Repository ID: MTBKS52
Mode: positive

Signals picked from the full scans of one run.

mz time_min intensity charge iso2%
809.187 4.44 7.2e1 - -
785.181 4.44 4.6e1 - -
786.197 4.44 4.6e1 - -
663.135 4.44 4.3e1 - -
340.044 4.44 2.2e1 - -
219.099 4.45 5.1e1 - -
518.207 4.45 2.4e1 - -
580.179 4.46 3.1e1 - -
804.084 4.47 7.1e1 3 -
339.067 4.47 2.4e1 - -
209.078 4.48 2.4e1 - -
186.956 4.48 2.4e1 - -
736.740 4.49 6.1e1 - -
419.145 4.49 3.5e1 - -
475.230 4.49 2.1e1 - -
158.961 4.50 8.1e1 - -
737.403 4.50 5.1e1 - -
401.139 4.50 2.6e1 - -
403.153 4.51 2.2e1 - -
374.228 4.52 5.0e1 - -
111.020 4.52 2.8e1 - -
536.226 4.52 7.1e1 - -
654.126 4.52 5.6e1 - -
617.141 4.52 2.6e1 - -
715.133 4.53 6.4e1 - -
682.133 4.53 5.9e1 - -
777.077 4.53 2.4e1 - -
279.170 4.55 9.5e1 - -
455.092 4.56 5.7e1 - -
480.222 4.57 3.7e1 - -
496.217 4.57 6.3e1 - -
962.278 4.57 2.1e1 - -
609.184 4.58 9.6e1 - -
577.156 4.58 6.0e1 - -
423.125 4.58 4.8e1 - -
632.335 4.58 2.9e1 - -
788.216 4.59 4.4e1 - -
302.207 4.60 6.0e1 - -
128.952 4.60 4.0e1 - -
186.957 4.61 2.6e1 - -
581.137 4.62 5.4e1 - -
141.961 4.62 3.1e1 - -
363.142 4.63 5.7e1 - -
767.158 4.63 9.7e1 - -
370.245 4.63 8.8e1 - -
163.132 4.63 5.6e1 - -
577.147 4.64 6.5e1 - -
559.170 4.64 5.9e1 - -
554.221 4.64 4.2e1 - -
437.987 4.64 3.0e1 - -
374.230 4.64 2.1e1 - -
193.085 4.65 3.7e1 - -
607.176 4.65 2.2e1 - -
358.141 4.66 8.4e1 - -
312.128 4.66 8.1e1 - -
137.060 4.66 5.4e1 - -
670.172 4.66 4.3e1 - -
539.238 4.66 3.3e1 - -
165.053 4.68 7.4e1 - -
707.215 4.68 5.3e1 - -
545.188 4.68 4.9e1 - -
667.182 4.68 3.5e1 - -
313.138 4.69 4.8e1 - -
287.128 4.70 2.9e1 - -
344.256 4.70 2.2e1 - -
584.239 4.71 2.5e1 - -
485.100 4.72 3.8e1 - -
423.127 4.73 3.3e1 - -
316.048 4.74 2.4e1 - -
831.233 4.74 8.2e1 - -
709.228 4.74 6.6e1 - -
710.220 4.74 2.5e1 - -
130.967 4.76 4.8e1 - -
596.171 4.76 4.1e1 - -
578.168 4.76 3.6e1 - -
698.722 4.77 3.7e1 3 -
186.957 4.78 2.7e1 - -
285.166 4.79 2.2e1 - -
578.158 4.81 4.4e1 - -
207.067 4.82 4.1e1 - -
759.017 4.82 2.8e1 - -
758.347 4.83 5.4e1 - -
417.172 4.84 6.2e1 - -
165.055 4.84 4.6e1 - -
624.277 4.84 4.6e1 - -
851.261 4.84 2.8e1 - -
855.137 4.85 7.3e1 1 -
854.130 4.85 5.5e1 - -
177.055 4.85 9.4e1 - -
803.826 4.85 8.3e1 - -
763.172 4.85 7.8e1 - -
1602.442 4.85 6.8e1 - -
833.213 4.85 4.8e1 - -
815.194 4.85 3.7e1 - -
1655.347 4.85 3.1e1 - -
428.066 4.85 2.7e1 1 -
1571.432 4.86 8.7e1 1 -
763.187 4.86 7.5e1 - -
800.198 4.86 5.4e1 - -
624.271 4.86 4.9e1 - -
